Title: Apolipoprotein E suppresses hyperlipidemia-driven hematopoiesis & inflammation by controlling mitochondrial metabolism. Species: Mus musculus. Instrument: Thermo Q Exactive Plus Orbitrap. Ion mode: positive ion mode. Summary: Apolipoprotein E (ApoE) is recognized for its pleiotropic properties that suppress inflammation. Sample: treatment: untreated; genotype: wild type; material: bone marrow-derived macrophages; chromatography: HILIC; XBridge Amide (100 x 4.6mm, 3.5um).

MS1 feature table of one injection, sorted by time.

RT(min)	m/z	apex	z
10.49	519.0525	7.1e6	1
10.49	526.1012	6.5e6	1
10.49	601.0552	6.1e6	1
10.49	608.1038	4.1e6	1
10.49	765.0593	3.4e6	1
10.49	690.1056	2.8e6	1
10.49	619.1967	2.4e6	1
10.49	448.1428	2.3e6	1
10.49	772.1077	2.0e6	-
10.49	104.9883	1.9e6	-
10.49	602.5569	1.9e6	-
10.49	722.0357	1.7e6	-
10.49	169.0584	1.7e6	-
10.54	105.0423	1.1e8	-
10.57	146.0188	7.2e7	-
10.60	105.9959	4.5e6	-
10.62	266.9829	5.0e6	-
10.62	162.9977	4.7e6	-
10.62	184.9797	3.4e6	-
10.62	348.9855	3.1e6	-
10.62	430.9885	2.4e6	1
10.62	512.9922	2.2e6	-
10.62	594.9942	2.1e6	1
10.62	150.0137	2.0e6	-
10.65	105.9956	5.7e6	-
10.65	104.9885	2.1e6	-
10.65	350.9787	1.8e6	-
10.68	268.9983	4.8e8	1
10.68	186.9952	4.4e8	1
10.68	146.0188	7.6e7	-
10.68	517.0122	4.0e6	-
10.68	66.3336	2.9e6	-
10.70	433.0042	1.7e8	-
10.79	666.9860	2.4e6	-
10.79	625.9839	2.1e6	-
10.79	884.5209	1.9e6	-
10.81	146.0188	7.5e7	-
10.81	353.0055	4.4e6	-
10.81	269.0136	2.7e6	-
10.81	679.5137	2.5e6	-
